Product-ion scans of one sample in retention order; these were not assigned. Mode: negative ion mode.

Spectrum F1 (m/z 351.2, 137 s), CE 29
100.9; 0.04
112.9; 0.29
118.7; 0.06
142.9; 0.08
148.8; 0.02
157.1; 0.02
160.8; 0.05
169.9; 0.03
175.0; 0.11
179.0; 0.36
193.1; 0.03
231.0; 0.14
249.0; 1.00
250.1; 0.09
266.9; 0.10
291.1; 0.04
322.0; 0.02
333.1; 0.46
334.2; 0.08

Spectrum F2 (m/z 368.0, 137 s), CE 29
118.9; 0.02
143.0; 0.03
160.9; 0.04
178.9; 1.00
250.5; 0.11
350.2; 0.67

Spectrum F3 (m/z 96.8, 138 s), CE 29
52.6; 0.03
96.8; 1.00

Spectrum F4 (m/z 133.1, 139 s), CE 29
88.9; 0.01
114.7; 0.03
132.8; 1.00

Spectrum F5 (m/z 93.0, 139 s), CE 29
59.9; 0.01
74.1; 0.01
91.1; 0.01
92.7; 1.00

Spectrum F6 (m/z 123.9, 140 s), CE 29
61.8; 1.00
79.2; 0.24
79.8; 0.46
91.7; 0.03
92.7; 0.02
103.9; 0.05
105.0; 0.15
123.8; 0.24

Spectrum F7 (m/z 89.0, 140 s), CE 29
59.0; 0.01
88.8; 1.00

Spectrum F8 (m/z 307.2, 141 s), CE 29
98.8; 0.05
112.8; 0.05
118.8; 0.02
127.0; 0.02
142.9; 0.03
145.0; 1.00
146.1; 0.05
187.1; 0.06

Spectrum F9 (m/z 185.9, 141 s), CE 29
89.8; 0.09
90.8; 0.19
91.9; 0.23
92.9; 0.19
102.4; 0.09
116.8; 0.08
121.2; 0.13
122.0; 0.13
123.0; 0.11
123.9; 0.30
124.8; 0.42
135.0; 0.08
139.9; 0.09
140.8; 0.76
146.1; 0.12
146.9; 0.34
148.0; 0.38
148.9; 0.09
157.0; 0.09
165.9; 0.41
166.9; 1.00
168.0; 0.60

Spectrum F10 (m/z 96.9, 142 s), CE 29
52.1; 0.01
52.7; 0.03
96.6; 1.00

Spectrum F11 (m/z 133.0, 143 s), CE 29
88.9; 0.01
114.8; 0.03
133.0; 1.00

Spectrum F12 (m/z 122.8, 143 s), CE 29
58.9; 0.05
59.9; 0.04
77.8; 0.08
92.0; 0.02
93.8; 0.03
103.8; 0.06
104.9; 0.02
108.0; 0.02
122.9; 1.00

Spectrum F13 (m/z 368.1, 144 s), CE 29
178.9; 0.08
349.5; 0.12
350.2; 1.00

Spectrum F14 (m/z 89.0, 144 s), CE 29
58.9; 0.01
88.8; 1.00

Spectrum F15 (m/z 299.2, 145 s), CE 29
86.8; 0.02
88.7; 0.32
100.7; 0.15
106.6; 0.04
112.9; 0.47
118.8; 0.63
124.8; 0.05
130.9; 0.22
142.8; 0.54
149.0; 0.09
160.9; 0.40
178.8; 1.00
225.0; 0.03
282.1; 0.03
283.1; 0.03

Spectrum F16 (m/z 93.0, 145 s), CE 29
73.9; 0.01
92.9; 1.00

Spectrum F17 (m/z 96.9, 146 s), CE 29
52.7; 0.04
96.7; 1.00

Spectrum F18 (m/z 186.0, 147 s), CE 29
89.8; 0.09
90.8; 0.15
91.9; 0.24
92.9; 0.10
116.1; 0.13
122.0; 0.18
122.9; 0.11
124.1; 0.43
124.9; 0.44
135.0; 0.07
140.8; 0.41
141.9; 0.08
142.9; 0.07
145.9; 0.08
146.9; 0.36
147.9; 0.39
149.0; 0.10
165.8; 0.47
167.0; 1.00
168.0; 0.48
169.0; 0.12
186.1; 0.09

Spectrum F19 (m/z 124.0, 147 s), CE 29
59.8; 0.02
61.7; 1.00
78.8; 0.07
79.7; 0.61
90.9; 0.03
91.8; 0.03
93.0; 0.02
104.9; 0.14
105.9; 0.04
123.8; 0.25

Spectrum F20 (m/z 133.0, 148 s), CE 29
88.9; 0.01
114.8; 0.04
133.0; 1.00

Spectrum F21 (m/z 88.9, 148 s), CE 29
88.1; 0.18
88.8; 1.00

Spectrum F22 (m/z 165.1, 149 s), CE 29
73.9; 0.22
74.9; 0.27
75.8; 0.09
86.8; 0.19
92.7; 0.51
100.1; 0.12
100.8; 0.37
101.9; 0.32
102.8; 0.20
118.9; 0.15
119.9; 0.19
120.8; 0.74
131.8; 0.13
133.0; 0.61
134.0; 0.11
134.9; 0.14
135.8; 0.42
136.8; 0.72
147.0; 1.00
148.0; 0.16
148.8; 0.72
164.9; 0.55

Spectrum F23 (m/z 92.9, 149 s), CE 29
72.9; 0.01
74.0; 0.01
92.8; 1.00

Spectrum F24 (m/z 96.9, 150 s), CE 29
52.8; 0.04
96.7; 1.00

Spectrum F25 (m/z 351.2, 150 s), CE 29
112.7; 0.09
174.8; 0.04
230.9; 0.08
248.9; 1.00
250.0; 0.08
267.0; 0.03
333.0; 0.21
334.2; 0.03

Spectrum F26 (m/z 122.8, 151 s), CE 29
58.6; 0.05
59.8; 0.07
77.9; 0.05
78.9; 0.01
93.8; 0.03
95.9; 0.01
102.9; 0.01
103.7; 0.10
104.8; 0.06
105.9; 0.01
122.8; 1.00

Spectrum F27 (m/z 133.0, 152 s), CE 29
114.7; 0.04
132.9; 1.00

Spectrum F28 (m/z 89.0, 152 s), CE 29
88.3; 0.27
89.0; 1.00

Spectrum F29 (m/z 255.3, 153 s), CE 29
187.0; 0.06
192.9; 0.20
195.0; 0.06
210.8; 0.45
212.2; 0.10
222.8; 0.19
224.0; 0.04
224.9; 0.13
226.1; 0.11
228.8; 0.06
230.9; 0.05
232.9; 0.05
235.7; 0.05
237.1; 0.53
238.2; 0.04
240.1; 0.09
241.2; 0.09
242.0; 0.07
242.9; 0.12
247.0; 0.08
247.7; 0.05
255.2; 1.00

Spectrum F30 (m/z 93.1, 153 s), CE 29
61.0; 0.01
73.9; 0.01
92.8; 1.00

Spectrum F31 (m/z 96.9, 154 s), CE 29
51.0; 0.01
52.6; 0.03
96.7; 1.00

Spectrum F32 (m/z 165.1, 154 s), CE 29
73.7; 0.21
74.8; 0.18
75.9; 0.20
86.8; 0.20
92.9; 0.34
99.8; 0.15
100.9; 0.46
101.8; 0.17
106.0; 0.16
120.8; 0.77
131.8; 0.29
132.8; 0.68
134.0; 0.33
135.2; 0.16
136.1; 0.36
137.0; 0.87
146.0; 0.15
146.9; 1.00
148.2; 0.19
148.9; 0.88
149.9; 0.33
165.0; 0.59

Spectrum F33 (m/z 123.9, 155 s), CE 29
61.8; 1.00
79.0; 0.14
79.7; 0.76
91.8; 0.03
92.8; 0.05
104.0; 0.05
104.8; 0.09
105.9; 0.04
123.9; 0.30

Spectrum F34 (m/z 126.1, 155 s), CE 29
124.9; 0.12
126.0; 1.00

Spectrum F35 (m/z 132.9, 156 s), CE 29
88.9; 0.01
114.9; 0.04
133.0; 1.00

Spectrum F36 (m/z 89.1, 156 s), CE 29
58.9; 0.01
88.8; 1.00

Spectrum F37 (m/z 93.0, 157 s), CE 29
59.9; 0.01
74.9; 0.01
92.7; 1.00

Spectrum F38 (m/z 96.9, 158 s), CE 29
52.7; 0.03
96.7; 1.00

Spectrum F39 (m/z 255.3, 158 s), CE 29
88.9; 0.04
120.9; 0.05
152.8; 0.06
165.0; 0.05
172.0; 0.09
193.0; 0.08
196.9; 0.05
208.9; 0.06
210.2; 0.11
211.0; 0.46
212.0; 0.05
222.1; 0.08
223.0; 0.14
224.7; 0.06
226.1; 0.04
229.2; 0.06
235.9; 0.14
237.1; 0.56
238.2; 0.11
240.0; 0.04
241.0; 0.11
255.2; 1.00

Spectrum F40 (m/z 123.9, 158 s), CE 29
61.7; 1.00
79.0; 0.10
79.7; 0.78
91.7; 0.07
104.2; 0.06
104.8; 0.10
123.8; 0.48

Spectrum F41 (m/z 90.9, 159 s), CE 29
89.8; 0.24
90.9; 1.00

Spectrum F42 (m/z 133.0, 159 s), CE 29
88.9; 0.01
100.9; 0.01
114.9; 0.05
132.9; 1.00

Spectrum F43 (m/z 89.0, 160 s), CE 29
58.9; 0.01
70.9; 0.01
86.0; 0.01
88.7; 1.00

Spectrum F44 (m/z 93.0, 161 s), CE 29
61.0; 0.01
92.8; 1.00

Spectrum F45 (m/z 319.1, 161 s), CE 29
137.8; 1.00
140.0; 0.02
181.9; 0.35
182.9; 0.10
184.0; 0.69
247.0; 0.03
257.1; 0.06
275.0; 0.09
301.2; 0.07

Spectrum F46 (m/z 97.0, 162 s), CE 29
52.7; 0.03
96.7; 1.00

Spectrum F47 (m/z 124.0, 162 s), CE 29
59.8; 0.03
61.8; 1.00
79.1; 0.22
79.7; 0.68
90.6; 0.02
91.9; 0.03
92.9; 0.02
94.9; 0.03
103.9; 0.07
104.9; 0.19
124.0; 0.57

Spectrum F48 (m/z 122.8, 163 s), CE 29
58.9; 0.03
59.8; 0.02
77.8; 0.08
90.6; 0.06
93.9; 0.04
103.9; 0.06
104.8; 0.05
122.9; 1.00

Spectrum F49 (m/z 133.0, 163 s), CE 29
88.9; 0.01
114.9; 0.05
133.0; 1.00

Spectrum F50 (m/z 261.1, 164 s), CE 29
124.9; 0.41
169.0; 0.09
187.0; 1.00
188.1; 0.03

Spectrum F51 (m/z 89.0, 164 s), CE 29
74.0; 0.01
74.9; 0.01
88.7; 1.00

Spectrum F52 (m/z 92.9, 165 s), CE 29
92.0; 0.17
92.9; 1.00

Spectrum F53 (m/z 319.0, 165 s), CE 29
123.1; 0.02
138.0; 1.00
182.0; 0.36
183.1; 0.09
184.1; 0.65
247.1; 0.02
257.2; 0.04
275.2; 0.08
301.0; 0.07

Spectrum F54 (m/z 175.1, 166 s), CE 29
56.6; 0.04
72.7; 0.07
74.8; 0.61
129.0; 0.06
130.9; 0.03
147.8; 0.01
157.0; 0.01
174.8; 1.00

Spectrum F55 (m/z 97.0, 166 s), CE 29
52.7; 0.04
96.8; 1.00

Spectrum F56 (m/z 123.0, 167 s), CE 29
52.0; 0.01
58.8; 0.09
59.9; 0.03
61.8; 0.03
77.7; 0.12
79.8; 0.08
93.7; 0.05
103.1; 0.02
103.9; 0.04
106.0; 0.01
108.0; 0.02
109.0; 0.01
120.9; 0.01
122.8; 1.00

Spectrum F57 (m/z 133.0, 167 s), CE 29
87.9; 0.01
88.9; 0.01
114.9; 0.04
133.0; 1.00

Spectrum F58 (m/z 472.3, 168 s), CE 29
228.1; 0.03
326.1; 0.10
356.3; 0.03
357.3; 0.10
454.2; 1.00
455.3; 0.12

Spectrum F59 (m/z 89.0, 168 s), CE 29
87.7; 0.07
88.7; 1.00

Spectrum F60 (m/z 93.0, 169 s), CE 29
59.9; 0.01
61.0; 0.01
92.7; 1.00

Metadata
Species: Nicotiana tabacum
Sample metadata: method: LC-MS negative ion mode, Thermo LTQ; strain: White Burley; material: leaf
Dataset: M-CMV infected Nicotiana tabacum
